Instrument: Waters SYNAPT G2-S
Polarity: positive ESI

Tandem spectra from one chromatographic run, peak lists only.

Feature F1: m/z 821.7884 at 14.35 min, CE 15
large (over 25%): 110.0704 / 120.0822 / 129.1008 / 129.1060 / 136.0786 / 201.1259 / 464.7580 / 593.8796 / 602.4999 / 621.1863 / 684.5037 / 716.9750 / 718.3267 / 721.5938 / 745.4075 / 745.9904 / 763.7603 / 766.7430 / 778.0790 / 781.4053 / 782.4212 / 785.5054 / 786.3832 / 786.7616 / 805.1216 / 817.4053 / 817.6976 / 820.1448

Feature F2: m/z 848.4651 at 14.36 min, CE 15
large (over 25%): 110.0719 / 120.0817 / 129.1021 / 136.0749 / 195.1108 / 251.1503 / 503.8068 / 536.2665 / 729.7485 / 729.9964 / 778.5978 / 784.0648 / 804.9479 / 814.4068 / 820.0285 / 829.6908 / 830.5824 / 832.1472 / 834.6042 / 836.7869 / 837.2999 / 838.8875 / 841.3586 / 843.8943 / 845.7343 / 845.9255 / 846.0265 / 846.4301

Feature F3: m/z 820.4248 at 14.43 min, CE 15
large (over 25%): 129.1013 / 129.1051 / 143.0822 / 159.0919 / 256.1331 / 285.1426 / 544.8574 / 566.3007 / 599.9922 / 612.6206 / 680.7969 / 709.3347 / 710.3983 / 734.7095 / 734.8837 / 765.0901 / 765.3233 / 769.2144 / 782.6373 / 784.0219 / 786.0426 / 792.2359 / 796.0128 / 799.6550 / 801.3273 / 810.4138 / 811.3809 / 816.5038

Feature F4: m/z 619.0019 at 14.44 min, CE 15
large (over 25%): 129.1014 / 619.0051
small (up to 25%): 114.0557 / 159.1136 / 195.1109 / 197.1328 / 226.0903 / 284.1545 / 341.1412 / 345.6898 / 356.1724 / 406.2917 / 415.3155 / 438.2351 / 480.2355 / 512.7774 / 512.8055 / 529.6147 / 534.1643 / 539.2740 / 551.2670 / 557.7178 / 564.2888 / 566.7175 / 581.5901 / 597.3343 / 606.3298 / 614.0159

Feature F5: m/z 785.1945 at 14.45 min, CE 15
large (over 25%): 110.0709 / 120.0820 / 129.1019 / 136.0769 / 184.0738 / 204.1006 / 231.0467 / 598.5563 / 622.5383 / 646.3867 / 663.8252 / 685.7667 / 714.5757 / 718.7083 / 731.8670 / 740.8538 / 745.3823 / 748.5935 / 749.8904 / 754.1487 / 755.8790 / 767.6185 / 768.9370 / 776.1337 / 779.7258 / 781.3279 / 783.4712 / 783.6589

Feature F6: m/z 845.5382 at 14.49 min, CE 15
large (over 25%): 104.0529 / 110.0730 / 129.1012 / 129.1052 / 130.0489 / 187.1458 / 494.9245 / 654.6119 / 729.9025 / 734.2581 / 789.6374 / 791.2350 / 800.8106 / 802.9471 / 803.0621 / 810.0778 / 822.1254 / 822.6295 / 826.3043 / 829.8049 / 833.4922 / 833.6795 / 836.4072 / 837.8054 / 838.5992 / 840.1979 / 840.3628 / 843.4889

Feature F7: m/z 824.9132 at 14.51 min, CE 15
large (over 25%): 110.0723 / 129.1057 / 188.2287 / 226.1221 / 373.1719 / 545.2808 / 595.2738 / 610.9775 / 618.5374 / 652.5048 / 694.3265 / 723.1857 / 743.3881 / 747.1666 / 759.0514 / 766.1746 / 766.2209 / 781.7169 / 801.3972 / 801.6661 / 810.2582 / 810.8059 / 811.5428 / 820.1677 / 821.4813 / 821.6632
small (up to 25%): 145.0607 / 684.7119

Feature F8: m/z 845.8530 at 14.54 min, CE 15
large (over 25%): 110.0723 / 129.1032 / 165.1943 / 167.0514 / 254.7902 / 407.0020 / 470.5506 / 676.7497 / 699.3194 / 764.4009 / 776.3547 / 782.7467 / 785.4117 / 798.7283 / 802.8144 / 803.0607 / 803.1817 / 807.6568 / 821.8264 / 825.7837 / 826.4220 / 831.0927 / 834.0043 / 836.2538 / 836.4080 / 839.0891 / 840.4941 / 843.4005

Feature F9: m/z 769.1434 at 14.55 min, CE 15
large (over 25%): 101.0722 / 110.0710 / 129.0665 / 129.1038 / 130.1060 / 136.0749 / 190.1134 / 223.9804 / 226.1165 / 515.1566 / 559.3127 / 592.8970 / 630.3266 / 698.9867 / 714.0605 / 718.5013 / 724.2235 / 736.3792 / 737.0798 / 741.8707 / 756.1330 / 757.4557 / 759.5191 / 762.4171 / 763.7817 / 766.3333 / 767.4008 / 769.1381

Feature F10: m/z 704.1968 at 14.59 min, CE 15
large (over 25%): 483.1095 / 704.1898 / 704.2042
small (up to 25%): 110.0726 / 120.0824 / 129.1040 / 187.0740 / 187.1443 / 206.1334 / 209.0949 / 231.0448 / 249.1059 / 446.2410 / 484.1093 / 485.1161 / 565.0518 / 583.5183 / 584.1637 / 592.2161 / 622.1057 / 624.4590 / 636.7746 / 649.8342 / 649.9564 / 654.1163 / 670.8842 / 684.0137 / 687.2790

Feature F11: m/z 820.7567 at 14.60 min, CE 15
large (over 25%): 110.0726 / 120.0831 / 129.1025 / 136.0772 / 141.1045 / 166.0601 / 226.1216 / 388.3477 / 559.8657 / 633.3494 / 702.3387 / 731.9777 / 732.4847 / 747.3791 / 764.0360 / 768.8888 / 772.6223 / 772.8323 / 772.8692 / 773.5271 / 776.7933 / 779.4047 / 784.8939 / 805.4335 / 810.4636 / 811.1171 / 817.1069 / 818.8989

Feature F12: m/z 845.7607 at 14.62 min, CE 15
large (over 25%): 110.0719 / 110.9306 / 129.1053 / 130.9451 / 138.9764 / 170.0977 / 183.8329 / 195.2001 / 198.1459 / 304.1690 / 311.2979 / 328.2908 / 384.6967 / 668.0956 / 729.2748 / 766.4905 / 767.0682 / 769.3796 / 803.4434 / 804.2955 / 804.7004 / 805.9498 / 820.4907 / 822.1670 / 822.3345 / 828.3756 / 828.5076 / 836.5021
